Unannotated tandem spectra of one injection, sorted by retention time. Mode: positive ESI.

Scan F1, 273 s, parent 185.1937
185.1936,100
173.1437,22
157.1841,17
114.9983,16
149.0118,14
114.1221,12
149.0530,11
182.1513,11
152.1203,11
167.1408,11

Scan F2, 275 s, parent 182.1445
182.1475,100
153.1936,41
139.1134,24
164.1296,21
165.1569,20
127.1698,18
144.0848,14
158.0475,12
137.1171,10
136.0980,9

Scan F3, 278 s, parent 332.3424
150.1095,100
133.0772,27
104.0880,24
284.3248,18
105.0874,7
166.1482,7
152.1021,6
152.1271,6
313.1920,6
227.1959,6

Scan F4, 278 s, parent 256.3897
197.1930,100
211.2202,85
98.1021,78
243.2033,71
101.0944,66
133.0240,66
195.1785,63
123.1352,61
187.0856,61
100.0252,59

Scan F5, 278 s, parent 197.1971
197.1964,100
98.0938,14
169.1919,10
154.1280,6
100.1099,5
124.1558,5
155.1369,3
179.1758,3
141.1845,2
96.0827,2

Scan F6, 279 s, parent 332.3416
150.1093,100
104.0891,16
285.2069,13
285.3232,13
284.3173,12
133.0777,12
109.1397,10
151.1131,9
106.0826,7
260.1921,7

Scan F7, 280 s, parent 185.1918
185.1922,100
162.0643,18
149.0154,16
161.1255,15
165.1940,14
133.0110,13
114.1297,11
156.0057,10
178.1497,10
144.0440,9

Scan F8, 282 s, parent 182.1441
182.1449,100
164.1242,21
154.1966,17
165.1688,14
123.1342,14
176.9038,13
165.1285,12
142.0103,12
169.1136,12
116.1058,11

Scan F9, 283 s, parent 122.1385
105.1051,100
122.1354,35
79.0787,13
106.1093,11
99.0252,5
105.0527,5

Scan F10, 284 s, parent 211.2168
211.2177,100
183.2118,8
154.1232,4
98.0947,4
138.1754,3
127.1291,2
168.1889,1
169.1244,1
115.1379,1
184.2363,1

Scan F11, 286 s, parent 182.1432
182.1442,100
164.1280,17
155.1706,17
153.1906,12
138.1306,11
140.1197,10
165.1636,9
139.1302,9
142.0904,8
156.1898,8

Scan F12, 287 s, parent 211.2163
211.2158,100
183.2137,10
154.1266,6
138.1743,5
114.1312,5
98.0914,4
184.2152,4
181.1125,2
176.1307,2
192.1956,1

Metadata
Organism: Citrobacter freundii
Mass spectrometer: maXis 4G
Study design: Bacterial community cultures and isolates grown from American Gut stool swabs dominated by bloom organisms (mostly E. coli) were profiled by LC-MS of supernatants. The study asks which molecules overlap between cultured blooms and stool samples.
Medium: tryptic soy broth
Material: culture supernatant
Extract: solid-phase extraction, methanol eluate
Study: AMG Bloom Attack
